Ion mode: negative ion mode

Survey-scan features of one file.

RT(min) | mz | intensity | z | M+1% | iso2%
16.48 | 117.500 | 3.0e0 | - | - | -
16.51 | 144.882 | 7.4e0 | - | - | -
16.51 | 101.089 | 6.3e0 | - | - | -
16.55 | 216.853 | 1.2e1 | - | - | -
16.56 | 485.285 | 8.1e0 | - | - | -
16.56 | 162.892 | 5.1e0 | - | - | -
16.58 | 198.864 | 1.7e1 | - | - | -
16.58 | 114.936 | 1.1e1 | - | - | -
16.58 | 791.241 | 6.1e0 | - | - | -
16.58 | 116.972 | 4.1e0 | - | - | -
16.60 | 234.822 | 1.1e1 | - | - | -
16.60 | 116.037 | 1.0e1 | - | - | -
16.60 | 145.926 | 6.1e0 | - | - | -
16.60 | 117.037 | 4.1e0 | - | - | -
16.60 | 116.451 | 3.3e0 | - | - | -
16.61 | 117.061 | 8.1e0 | - | - | -
16.61 | 101.084 | 8.1e0 | - | - | -
16.61 | 185.862 | 4.1e0 | - | - | -
16.63 | 167.876 | 7.7e0 | - | - | -
16.63 | 156.901 | 3.0e0 | - | - | -
16.65 | 368.974 | 8.7e0 | - | - | -
16.65 | 119.926 | 5.1e0 | - | - | -
16.65 | 116.526 | 4.1e0 | - | - | -
16.66 | 1001.257 | 4.1e0 | - | - | -
16.66 | 119.057 | 4.1e0 | - | - | -
16.70 | 113.987 | 7.1e0 | - | - | -
16.72 | 637.132 | 7.1e0 | - | - | -
16.72 | 133.926 | 4.1e0 | - | - | -
16.73 | 718.955 | 3.0e0 | - | - | -
16.73 | 233.160 | 2.0e0 | - | - | -
16.77 | 125.931 | 7.1e0 | - | - | -
16.77 | 297.239 | 3.6e0 | - | - | -
16.78 | 102.937 | 1.4e1 | - | - | -
16.78 | 185.112 | 3.0e0 | - | - | -
16.78 | 527.386 | 2.0e0 | - | - | -
16.80 | 102.931 | 1.0e1 | - | - | -
16.80 | 100.177 | 4.1e0 | - | - | -
16.80 | 118.104 | 3.0e0 | - | - | -
16.82 | 113.992 | 1.1e1 | - | - | -
16.82 | 169.877 | 6.1e0 | - | - | -
16.82 | 425.111 | 5.1e0 | - | - | -
16.82 | 166.995 | 5.1e0 | - | - | -
16.83 | 368.974 | 1.7e1 | - | - | -
16.83 | 118.926 | 1.1e1 | - | - | -
16.83 | 117.529 | 4.0e0 | - | - | -
16.87 | 117.348 | 4.8e0 | - | - | -
16.87 | 114.319 | 2.0e0 | - | - | -
16.89 | 125.902 | 4.1e0 | - | - | -
16.89 | 135.970 | 3.0e0 | - | - | -
16.90 | 714.173 | 9.1e0 | - | - | -
16.90 | 256.103 | 7.2e0 | - | - | -
16.90 | 171.877 | 4.1e0 | - | - | -
16.90 | 365.051 | 2.0e0 | - | - | -
16.92 | 116.468 | 5.1e0 | - | - | -
16.92 | 180.836 | 5.1e0 | - | - | -
16.92 | 580.969 | 4.1e0 | - | - | -
16.92 | 637.152 | 4.1e0 | - | - | -
16.94 | 113.987 | 1.2e1 | - | - | -
16.94 | 197.862 | 6.1e0 | - | - | -
16.94 | 156.892 | 2.0e0 | - | - | -
16.95 | 114.939 | 6.1e0 | - | - | -
16.95 | 134.862 | 4.1e0 | - | - | -
16.95 | 116.570 | 3.3e0 | - | - | -
16.97 | 228.857 | 7.1e0 | - | - | -
16.97 | 117.607 | 4.2e0 | - | - | -
16.97 | 119.053 | 4.1e0 | - | - | -
16.99 | 202.853 | 8.3e0 | - | - | -
16.99 | 117.408 | 2.0e0 | - | - | -
17.01 | 117.167 | 6.4e0 | - | - | -
17.01 | 119.928 | 6.1e0 | - | - | -
17.04 | 926.224 | 1.2e1 | - | - | -
17.04 | 167.883 | 5.1e0 | - | - | -
17.04 | 166.997 | 5.1e0 | - | - | -
17.06 | 485.278 | 1.2e1 | - | - | -
17.06 | 116.508 | 3.0e0 | - | - | -
17.06 | 683.534 | 3.0e0 | - | - | -
17.06 | 502.136 | 3.0e0 | - | - | -
17.07 | 113.799 | 4.1e0 | - | - | -
17.07 | 1071.174 | 3.0e0 | - | - | -
17.09 | 114.928 | 7.1e0 | - | - | -
17.09 | 113.168 | 3.0e0 | - | - | -
17.09 | 142.939 | 2.0e0 | - | - | -
17.09 | 183.863 | 2.0e0 | - | - | -
17.11 | 117.062 | 8.2e0 | - | - | -
17.11 | 115.823 | 7.1e0 | - | - | -
17.11 | 283.785 | 4.1e0 | - | - | -
17.12 | 178.844 | 7.1e0 | - | - | -
17.12 | 1073.124 | 2.0e0 | - | - | -
17.14 | 925.219 | 1.4e1 | - | - | -
17.14 | 114.156 | 3.0e0 | - | - | -
17.16 | 114.936 | 7.1e0 | - | - | -
17.16 | 117.842 | 4.1e0 | - | - | -
17.16 | 116.542 | 3.0e0 | - | - | -
17.18 | 167.877 | 7.1e0 | - | - | -
17.18 | 228.860 | 6.1e0 | - | - | -
17.18 | 117.389 | 5.1e0 | - | - | -
17.19 | 198.861 | 1.1e1 | - | - | -
17.19 | 144.881 | 6.1e0 | - | - | -
17.19 | 162.897 | 5.1e0 | - | - | -
17.19 | 185.912 | 2.0e0 | - | - | -
